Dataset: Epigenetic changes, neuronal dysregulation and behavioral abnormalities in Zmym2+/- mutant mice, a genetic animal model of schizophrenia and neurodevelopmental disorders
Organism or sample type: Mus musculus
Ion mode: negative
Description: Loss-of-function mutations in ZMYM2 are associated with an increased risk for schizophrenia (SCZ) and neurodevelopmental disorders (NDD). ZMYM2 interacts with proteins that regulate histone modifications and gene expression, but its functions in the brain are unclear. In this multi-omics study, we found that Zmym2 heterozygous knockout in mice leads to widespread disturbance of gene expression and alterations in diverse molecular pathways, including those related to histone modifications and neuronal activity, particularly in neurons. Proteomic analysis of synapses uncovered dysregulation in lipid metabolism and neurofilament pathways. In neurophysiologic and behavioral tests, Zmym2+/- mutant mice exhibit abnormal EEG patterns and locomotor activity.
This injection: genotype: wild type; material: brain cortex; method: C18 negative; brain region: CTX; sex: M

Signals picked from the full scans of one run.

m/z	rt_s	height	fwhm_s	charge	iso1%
180.981	49	7.0e6	3	1	6
552.952	49	4.8e6	2	-	-
387.009	49	4.5e6	3	-	-
488.876	49	4.0e6	2	-	-
574.934	49	3.6e6	3	-	-
398.025	49	3.3e6	2	-	-
326.988	49	1.3e7	3	1	6
300.048	49	1.3e7	3	1	9
429.019	49	5.8e6	2	1	14
476.957	49	5.4e6	3	1	9
187.001	49	5.3e6	3	-	-
273.037	49	3.3e6	3	-	-
378.981	49	3.2e6	4	-	-
78.959	49	1.8e8	2	-	-
96.961	49	7.8e7	2	-	-
314.905	50	6.8e6	3	-	-
412.881	50	5.2e6	3	-	-
96.969	50	4.3e8	2	-	-
210.955	50	4.6e6	3	-	-
142.998	51	7.0e6	2	1	6
175.024	51	2.8e7	2	1	6
88.988	51	9.5e6	2	-	-
132.030	51	1.2e8	2	1	4
274.104	51	3.5e6	2	1	17
306.076	52	3.2e7	2	1	11
135.030	52	2.9e7	2	1	4
275.088	52	2.6e7	2	1	11
195.050	52	3.8e6	2	1	8
611.143	52	2.7e7	2	1	23
305.068	52	6.7e6	2	2	23
709.118	52	3.7e6	3	1	22
89.024	53	3.2e8	3	1	4
346.055	53	6.5e6	2	1	10
212.075	53	6.3e6	5	1	12
613.138	53	5.5e6	2	1	21
130.051	53	1.5e7	1	-	-
606.072	53	1.3e7	7	-	-
78.959	53	1.1e8	1	-	-
128.035	53	1.9e7	3	1	6
308.098	54	2.6e7	2	1	13
478.096	54	3.2e6	2	-	-
174.040	54	5.0e8	3	1	6
78.959	54	3.2e8	1	-	-
133.014	54	1.6e8	3	1	4
128.035	54	2.5e7	1	1	5
130.051	54	2.2e7	1	1	5
115.003	54	2.0e7	3	1	4
303.083	54	1.4e7	3	1	13
187.001	54	1.1e7	2	-	-
285.072	54	8.8e6	3	1	12
568.127	54	7.5e6	2	1	22
114.019	54	7.1e6	3	-	-
406.075	54	6.9e6	2	-	-
434.069	54	6.6e6	2	1	15
272.017	54	5.4e6	2	-	-
476.957	54	4.3e6	3	-	-
156.030	54	3.8e6	3	-	-
401.060	54	3.8e6	2	1	17
116.928	54	3.7e6	5	-	-
356.999	54	7.3e7	2	1	7
519.051	54	5.8e7	2	1	13
429.019	54	3.2e7	2	1	10
489.040	54	2.7e7	2	1	13
338.988	54	2.6e7	3	1	7
399.009	54	1.2e7	2	1	10
319.043	54	9.5e6	2	1	8
454.975	54	8.9e6	2	-	-
333.059	54	8.6e6	2	1	8
565.046	54	6.5e6	7	-	-
549.061	54	5.7e6	2	1	14
390.900	54	5.5e6	2	-	-
560.077	54	3.8e6	2	-	-
138.980	54	3.7e6	2	-	-
387.009	54	3.6e6	2	-	-
259.022	54	4.0e8	2	1	7
158.925	54	2.8e7	2	-	-
289.032	54	2.7e7	2	1	9
300.048	54	1.7e7	2	1	12
245.043	54	1.2e7	2	1	7
199.001	54	7.1e6	2	-	-
364.944	54	6.4e6	2	-	-
459.030	54	5.6e6	2	1	19
211.001	54	4.9e6	2	-	-
347.039	54	4.5e6	3	1	20
447.030	54	3.8e6	2	-	-
273.038	54	3.5e6	2	-	-
98.956	54	3.3e6	3	-	-
96.969	55	1.0e9	1	1	0
78.959	55	3.9e8	2	-	-
194.946	55	2.4e8	2	1	0
176.935	55	1.5e8	2	-	-
229.011	55	9.3e7	2	1	6
168.990	55	8.2e7	2	1	3
191.019	55	6.9e7	2	1	7
266.967	55	4.5e7	2	1	3
292.923	55	2.9e7	2	-	-
326.988	55	1.9e7	2	1	5
147.030	55	1.2e7	3	1	9
129.019	55	9.4e6	2	-	-
209.030	55	7.9e6	2	-	-
87.008	55	6.7e6	3	-	-
111.009	55	6.0e6	3	-	-
284.978	55	4.1e6	2	-	-
171.006	55	4.1e6	2	-	-
110.985	55	3.3e6	2	-	-
417.020	55	3.3e6	2	-	-
231.027	55	3.3e6	2	-	-
241.011	55	3.8e6	2	-	-
412.881	55	3.6e6	3	-	-
184.985	55	3.4e6	5	-	-
314.905	55	5.8e6	3	-	-
216.928	55	4.5e6	3	-	-
122.976	55	4.3e6	4	-	-
96.969	55	6.3e8	1	-	-
134.894	56	6.6e6	1	-	-
224.971	56	1.1e7	4	-	-
124.991	56	1.0e7	3	-	-
196.976	56	1.4e7	6	-	-
138.970	56	3.7e6	3	-	-
134.894	57	7.5e6	3	-	-
96.960	57	1.4e7	2	-	-
151.026	58	7.5e6	2	1	5
293.999	58	6.2e6	3	1	8
133.014	58	3.5e6	5	-	-
606.072	58	1.2e7	2	1	19
197.807	58	5.7e6	2	-	-
565.046	58	4.8e6	2	1	21
195.810	58	4.7e6	2	-	-
174.040	59	3.6e8	3	1	7
96.960	59	3.4e7	2	-	-
130.051	59	1.8e7	2	1	6
371.070	59	1.8e7	2	1	13
114.019	59	6.1e6	3	1	4
88.040	59	5.1e6	2	-	-
293.990	59	4.7e6	2	1	7
156.030	59	3.3e6	3	1	8
111.009	59	8.2e6	2	1	7
388.049	59	4.5e6	2	1	13
191.019	59	9.0e7	3	1	6
267.073	60	3.5e7	3	1	11
401.050	60	3.3e6	2	1	13
89.024	60	3.9e8	2	1	0
303.083	60	6.2e7	2	1	12
128.035	60	5.6e7	2	1	5
285.072	60	4.5e7	2	1	13
90.027	60	1.3e7	2	1	1
115.003	60	7.1e6	1	1	6
320.062	60	6.2e6	2	1	12
302.051	60	4.9e6	2	-	-
188.056	61	6.4e6	2	1	7
325.065	61	6.4e6	3	1	11
218.103	61	1.8e7	2	1	11
78.959	61	8.0e6	5	-	-
161.045	61	3.5e6	2	1	5
164.071	62	5.5e6	2	1	11
96.969	64	1.4e7	3	-	-
78.959	66	4.7e6	5	-	-
96.969	67	9.5e6	4	-	-
357.088	70	5.4e6	3	1	11
606.073	71	1.1e7	10	-	-
96.960	71	7.7e6	5	-	-
565.047	71	4.7e6	12	-	-
96.969	74	5.8e6	3	-	-
338.988	74	5.5e6	29	1	7
96.960	76	1.1e7	7	-	-
96.969	77	5.0e6	2	-	-
96.960	79	1.3e7	3	-	-
96.969	79	4.5e6	2	-	-
96.969	80	4.2e6	1	-	-
96.960	82	1.5e7	7	-	-
96.960	87	1.6e7	2	-	-
96.960	90	1.7e7	4	-	-
96.960	97	1.9e7	2	-	-
96.960	103	1.5e7	1	-	-
96.960	104	1.8e7	2	-	-
96.960	115	1.8e7	6	-	-
96.960	120	1.7e7	2	-	-
96.960	124	1.7e7	3	-	-
96.960	128	1.9e7	3	-	-
96.960	132	1.8e7	3	-	-
96.960	136	1.9e7	3	-	-
96.960	141	1.9e7	4	-	-
96.960	144	1.9e7	6	-	-
96.960	150	1.8e7	3	-	-
96.960	152	1.8e7	3	-	-
96.960	154	1.8e7	3	-	-
96.960	157	1.7e7	1	-	-
96.960	161	1.8e7	6	-	-
96.960	162	1.9e7	2	-	-
96.960	165	1.9e7	2	-	-
96.960	172	2.0e7	3	-	-
96.960	173	1.7e7	1	-	-
96.960	179	1.9e7	4	-	-
96.960	184	1.8e7	1	-	-
96.960	186	1.9e7	2	-	-
96.960	186	1.9e7	1	-	-
96.960	191	1.8e7	1	-	-
96.960	192	1.9e7	3	-	-
96.960	196	1.8e7	3	-	-
96.960	199	1.8e7	2	-	-
96.960	202	2.0e7	5	-	-
96.960	208	2.0e7	3	-	-
96.960	210	2.0e7	2	-	-
96.960	215	2.1e7	5	-	-
96.960	225	2.0e7	2	-	-
96.960	228	1.9e7	4	-	-
96.960	234	2.0e7	1	-	-
96.960	236	2.0e7	5	-	-
96.960	242	1.7e7	1	-	-
96.960	243	2.0e7	2	-	-
96.960	247	1.8e7	2	-	-
96.960	248	2.0e7	3	-	-
96.960	254	2.1e7	7	-	-
96.960	261	1.8e7	3	-	-
96.960	262	2.0e7	2	1	0
96.960	267	1.8e7	1	-	-
96.960	268	1.8e7	4	-	-
96.960	271	1.6e7	1	-	-
96.960	274	1.7e7	2	-	-
96.960	277	1.8e7	2	-	-
96.960	278	1.8e7	2	-	-
96.960	282	1.7e7	2	-	-
96.960	288	1.8e7	8	-	-
96.960	288	1.6e7	1	-	-
96.960	291	1.9e7	3	-	-
96.960	294	1.7e7	2	-	-
96.960	296	1.6e7	4	-	-
96.960	299	1.6e7	2	-	-
96.960	302	1.8e7	4	1	0
96.960	307	1.7e7	3	-	-
96.960	309	1.8e7	4	-	-
96.960	312	1.8e7	2	-	-
96.960	318	1.7e7	2	1	0
96.960	322	1.7e7	4	-	-
96.960	324	1.8e7	4	-	-
96.960	326	1.6e7	2	-	-
96.960	334	1.6e7	4	-	-
96.960	337	1.5e7	3	-	-
96.960	339	1.5e7	3	-	-
96.960	342	1.6e7	2	-	-
96.960	342	1.7e7	2	-	-
96.960	345	1.7e7	4	-	-
96.960	351	1.6e7	4	-	-
96.960	354	1.5e7	1	-	-
96.960	355	1.6e7	4	-	-
96.960	366	1.7e7	5	-	-
96.960	367	1.7e7	4	-	-
96.960	377	1.6e7	5	1	0
96.960	379	1.5e7	4	-	-
96.960	382	1.6e7	3	-	-
96.960	385	1.6e7	1	-	-
96.960	388	1.5e7	3	-	-
96.960	393	1.6e7	5	-	-
96.960	398	1.5e7	1	-	-
96.960	399	1.6e7	3	-	-
96.960	410	1.5e7	5	-	-
96.960	412	1.5e7	3	-	-
96.960	422	1.5e7	5	1	0
96.960	428	1.5e7	6	-	-
96.960	429	1.3e7	1	-	-
96.960	430	1.4e7	2	-	-
96.960	433	1.5e7	3	-	-
96.960	436	1.4e7	1	-	-
96.960	441	1.5e7	3	-	-
96.960	447	1.5e7	4	-	-
96.960	449	1.3e7	2	-	-
96.960	451	1.4e7	1	-	-
96.960	452	1.3e7	2	-	-
96.960	453	1.4e7	3	-	-
96.960	456	1.4e7	8	-	-
96.960	465	1.4e7	6	-	-
96.960	467	1.4e7	6	-	-
96.960	473	1.4e7	2	-	-
96.960	475	1.4e7	5	-	-
96.960	479	1.2e7	1	-	-
96.960	481	1.4e7	3	-	-
96.960	487	1.4e7	3	-	-
96.960	490	1.3e7	1	-	-
96.960	491	1.3e7	2	-	-
96.960	493	1.2e7	1	1	0
365.233	498	5.1e6	2	1	23
96.960	505	1.3e7	7	-	-
367.248	506	7.5e6	2	1	22
96.960	506	1.3e7	2	-	-
96.960	509	1.3e7	3	-	-
96.960	512	1.3e7	3	-	-
96.960	514	1.2e7	2	-	-
96.960	516	1.3e7	3	-	-
146.966	521	7.8e6	467	-	-
96.960	523	1.4e7	3	-	-
96.960	527	1.2e7	4	-	-
96.960	533	1.2e7	6	-	-
146.966	534	7.6e6	4	-	-
96.960	535	1.2e7	2	-	-
96.960	541	1.3e7	3	-	-
96.960	546	1.3e7	2	-	-
96.960	547	1.2e7	1	-	-
146.966	551	7.8e6	24	-	-
96.960	552	1.3e7	10	-	-
457.150	555	6.4e6	3	1	26
96.960	560	1.2e7	4	-	-
96.960	564	1.1e7	4	-	-
96.960	568	1.1e7	1	-	-
96.960	573	1.1e7	2	-	-
96.960	576	1.1e7	2	-	-
347.222	583	4.8e6	3	1	22
96.960	583	1.2e7	11	-	-
96.960	593	9.7e6	1	-	-
212.075	596	5.9e6	761	1	12
117.928	596	4.5e6	67	-	-
96.960	596	1.0e7	3	-	-
96.960	598	1.0e7	2	-	-
96.960	599	1.0e7	1	-	-
96.960	603	9.8e6	3	-	-
96.960	606	1.0e7	1	-	-
96.960	611	1.1e7	4	-	-
96.960	616	1.1e7	8	-	-
117.928	616	4.9e6	27	1	6
96.960	621	9.4e6	3	-	-
96.960	624	9.4e6	4	-	-
96.960	629	9.2e6	3	-	-
96.960	632	9.2e6	4	-	-
96.960	636	9.1e6	3	-	-
96.960	638	9.1e6	3	-	-
96.960	639	8.2e6	1	-	-
96.960	641	8.7e6	3	-	-
96.960	644	8.0e6	1	-	-
96.960	645	8.6e6	4	-	-
96.960	649	8.8e6	2	-	-
96.960	652	8.7e6	4	-	-
524.277	653	1.6e7	3	1	31
500.277	654	8.3e6	3	1	27
96.960	654	8.0e6	2	-	-
588.329	657	6.0e6	3	1	30
96.960	657	8.1e6	2	-	-
96.960	659	8.3e6	2	-	-
524.277	664	8.4e7	3	1	30
624.202	664	4.7e6	3	1	39
592.264	664	3.8e6	3	1	32
500.277	666	3.4e7	3	1	27
612.329	667	9.4e6	3	1	35
588.329	669	1.1e7	3	1	32
117.928	670	5.0e6	50	-	-
146.966	671	8.5e6	108	-	-
452.277	675	5.1e6	3	1	21
96.960	677	7.8e6	4	-	-
540.330	678	2.9e7	3	1	28
96.960	679	7.9e6	1	-	-
96.960	682	7.2e6	3	-	-
96.960	686	7.5e6	2	-	-
452.277	691	3.2e7	3	1	23
96.960	691	7.2e6	5	-	-
117.928	691	4.5e6	27	-	-
540.329	694	1.1e8	3	1	28
557.319	694	1.0e7	3	1	24
612.259	694	7.4e6	3	1	37
480.308	694	5.2e6	3	1	23
554.344	694	5.2e6	3	1	26
530.300	694	3.8e6	3	1	24
608.316	694	3.7e6	4	1	31
96.960	698	6.1e6	3	-	-
478.293	700	4.1e6	3	1	24
96.960	701	6.9e6	3	-	-
96.960	702	5.9e6	1	-	-
566.345	703	9.4e6	3	1	29
96.960	706	6.0e6	2	-	-
117.928	710	4.3e6	47	-	-
96.960	711	6.2e6	1	-	-
96.960	713	6.2e6	5	-	-
478.293	714	1.8e7	3	1	28
436.282	716	1.3e7	3	1	24
566.345	718	2.9e7	3	1	31
96.960	720	6.2e6	4	-	-
96.960	723	6.3e6	1	-	-
528.308	726	6.3e6	3	1	30
96.960	730	5.7e6	5	-	-
96.960	733	5.5e6	1	-	-
96.960	736	5.1e6	2	-	-
96.960	737	5.6e6	4	-	-
462.298	738	4.4e6	6	-	-
96.960	742	5.5e6	2	-	-
96.960	743	5.3e6	1	-	-
96.960	746	5.4e6	4	-	-
96.960	748	4.9e6	2	-	-
117.928	757	3.9e6	37	-	-
480.308	759	7.4e6	3	1	25
568.360	763	4.3e6	3	1	28
96.960	763	4.7e6	3	-	-
96.960	767	5.1e6	5	-	-
96.960	769	4.8e6	3	-	-
96.960	772	4.6e6	3	-	-
250.144	772	3.7e6	3	1	15
804.575	775	3.8e6	137	-	-
480.309	775	3.9e7	3	1	27
568.361	779	2.5e7	3	1	32
276.160	783	4.4e6	3	1	18
106.041	788	3.2e6	1	1	6
96.960	789	4.0e6	13	-	-
117.928	797	3.6e6	17	-	-
106.041	797	4.2e6	1	1	5
